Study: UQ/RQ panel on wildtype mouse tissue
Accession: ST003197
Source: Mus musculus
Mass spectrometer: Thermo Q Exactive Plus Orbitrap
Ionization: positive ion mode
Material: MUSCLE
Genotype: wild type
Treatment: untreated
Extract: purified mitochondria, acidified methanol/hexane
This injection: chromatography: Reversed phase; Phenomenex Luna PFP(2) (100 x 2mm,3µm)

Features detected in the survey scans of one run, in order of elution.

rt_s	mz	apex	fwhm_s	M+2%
29	613.358	1.6e4	3	-
29	642.512	1.6e4	4	-
29	914.760	1.6e4	3	-
29	622.165	1.6e4	1	-
29	865.282	1.4e4	1	-
29	785.594	1.4e4	3	-
29	657.383	1.4e4	4	-
29	952.772	1.3e4	3	-
29	635.371	1.3e4	4	-
29	716.545	1.2e4	5	-
29	754.227	4.1e4	1	-
29	793.860	3.9e4	1	-
29	618.153	3.9e4	1	20
29	804.850	3.5e4	1	-
29	822.843	2.9e4	1	-
29	759.223	2.9e4	218	-
29	818.597	2.8e4	7	-
29	601.183	2.6e4	1	-
29	686.808	2.4e4	1	-
29	945.374	2.4e4	1	-
29	756.226	2.2e4	1	-
29	600.471	1.8e4	5	-
29	872.700	1.7e4	1	-
29	930.780	1.6e4	2	-
29	718.252	1.5e4	1	-
29	744.276	5.2e4	1	49
29	931.391	3.6e4	1	-
29	601.733	2.9e4	1	-
29	710.292	2.8e4	1	-
29	760.221	2.7e4	221	-
29	986.382	2.7e4	1	-
29	724.273	2.6e4	1	-
29	712.287	2.5e4	1	-
29	602.731	1.9e4	1	-
29	965.379	1.9e4	1	-
29	730.281	1.6e4	1	-
29	844.675	1.5e4	3	-
29	951.387	1.5e4	1	-
30	904.590	1.2e4	3	-
30	740.459	1.2e4	2	-
31	703.305	2.7e4	1	-
31	719.273	1.6e4	1	-
31	725.288	1.2e4	1	-
31	665.467	1.7e4	2	-
32	628.518	1.4e4	3	-
32	665.470	1.5e4	1	-
37	851.547	1.6e4	2	-
37	816.701	1.3e4	3	-
37	829.535	2.5e4	2	-
38	787.598	1.5e4	3	-
38	808.019	2.5e4	2	-
38	785.498	3.1e4	2	-
38	746.580	1.6e4	4	-
38	832.592	1.4e4	13	-
38	763.490	3.6e4	2	-
38	736.577	1.3e4	4	-
39	719.464	4.5e4	2	-
39	741.475	4.4e4	2	-
39	678.474	1.9e4	3	-
39	634.455	1.8e4	2	-
39	628.521	1.3e4	4	-
39	752.530	1.2e4	3	-
39	720.456	1.5e4	1	-
39	697.454	4.6e4	3	-
39	748.520	1.4e4	5	-
39	675.438	4.2e4	3	-
39	834.605	2.4e4	7	-
39	768.558	1.2e4	5	-
40	653.428	3.6e4	3	-
40	736.574	1.7e4	16	-
40	609.903	1.3e4	2	-
40	616.466	2.8e4	2	-
40	676.444	1.4e4	2	-
40	631.413	2.5e4	3	-
40	609.402	2.3e4	3	-
40	813.685	2.1e4	15	-
41	813.533	1.3e4	7	-
41	810.591	1.5e4	3	-
41	816.709	1.4e4	7	-
41	746.581	1.3e4	3	-
41	674.509	1.7e4	2	-
41	771.516	1.3e4	1	-
41	814.537	2.1e4	6	-
41	789.633	2.1e4	16	-
42	828.550	1.7e4	6	-
43	817.464	2.0e4	2	-
43	833.243	1.9e4	14	-
43	887.568	1.5e4	10	-
43	678.480	1.9e4	11	-
43	778.011	1.6e4	3	-
43	821.533	1.3e4	4	-
44	771.513	1.7e4	5	-
44	904.588	1.6e4	15	-
44	799.525	1.7e4	4	-
44	833.435	2.1e4	4	-
44	755.997	1.6e4	4	-
45	777.506	2.1e4	3	-
45	720.565	1.4e4	14	-
45	628.521	1.4e4	4	-
45	733.985	1.9e4	3	-
45	816.711	1.3e4	2	-
45	755.495	2.1e4	3	-
46	733.463	1.7e4	2	-
46	711.470	2.1e4	3	-
46	689.452	1.7e4	3	-
46	718.563	1.3e4	6	-
46	722.503	2.0e4	15	-
46	689.958	1.5e4	3	-
47	818.591	1.5e4	2	-
47	740.547	1.6e4	12	-
48	667.443	1.6e4	3	-
48	816.706	1.5e4	5	-
48	723.511	1.3e4	21	-
48	704.516	1.4e4	1	-
49	814.535	2.0e4	2	-
49	660.489	1.4e4	3	-
50	884.594	2.6e4	2	-
50	603.534	1.7e4	22	-
50	616.465	2.3e4	3	-
50	787.595	1.7e4	10	-
50	816.713	1.3e4	4	-
50	918.600	1.3e4	2	-
51	627.537	2.9e4	207	-
51	736.579	1.4e4	2	-
52	846.621	1.7e4	18	-
52	651.535	1.6e4	12	-
52	812.519	2.7e4	22	-
52	813.537	2.1e4	6	-
53	830.544	2.0e4	2	-
53	813.676	2.0e4	2	-
53	746.581	1.6e4	7	-
53	816.708	1.7e4	3	-
53	789.469	4.9e4	2	-
53	718.558	1.3e4	10	-
53	836.536	3.9e4	197	-
53	688.583	2.1e4	2	-
53	749.530	1.9e4	87	-
53	850.617	1.5e4	1	-
53	619.519	1.2e4	2	-
53	814.541	2.9e4	14	-
54	750.538	2.3e4	60	-
54	810.588	1.5e4	3	-
54	787.612	1.3e4	2	-
55	720.568	1.3e4	2	-
55	746.524	2.9e4	2	-
55	747.506	2.6e4	3	-
55	742.494	1.5e4	1	-
55	864.633	2.2e4	2	-
56	816.707	1.6e4	4	-
56	722.486	1.5e4	1	-
56	846.619	1.8e4	7	-
56	787.597	1.5e4	2	-
56	628.519	1.2e4	5	-
57	769.513	2.0e4	2	-
57	702.502	3.5e4	2	25
57	747.495	1.9e4	3	-
57	678.470	1.5e4	2	-
57	687.200	1.3e4	89	-
57	832.593	1.3e4	10	-
57	820.604	4.2e4	2	20
57	746.576	1.5e4	1	-
57	730.570	1.3e4	22	-
57	622.445	2.6e4	2	-
57	752.531	1.7e4	14	-
57	746.584	1.5e4	1	-
57	725.491	1.4e4	6	-
58	658.475	3.4e4	2	-
58	810.582	1.9e4	10	-
58	748.524	1.6e4	3	-
59	906.259	1.4e4	12	-
60	614.447	3.9e4	2	-
60	722.503	2.9e4	7	-
60	767.560	2.1e4	63	-
60	628.529	1.3e4	1	-
61	813.685	2.2e4	40	-
61	768.558	1.4e4	3	-
61	723.511	1.8e4	9	-
62	878.642	1.2e4	6	-
62	656.399	1.3e4	3	-
62	628.518	1.3e4	4	-
63	678.480	3.2e4	6	-
63	748.518	1.4e4	5	-
64	787.591	1.4e4	1	-
64	795.566	1.3e4	2	-
64	635.459	1.5e4	6	-
65	634.454	3.4e4	6	-
65	835.611	2.4e4	10	-
65	787.594	1.4e4	3	-
65	603.546	1.3e4	2	-
66	720.563	1.4e4	11	-
66	736.575	1.4e4	15	-
67	816.707	1.6e4	10	-
67	812.511	2.3e4	4	-
68	660.485	1.3e4	2	-
68	746.567	5.2e4	8	-
68	748.538	1.4e4	2	-
68	733.557	1.2e4	5	-
68	789.629	2.0e4	24	-
69	814.541	3.1e4	18	-
70	771.515	1.4e4	41	-
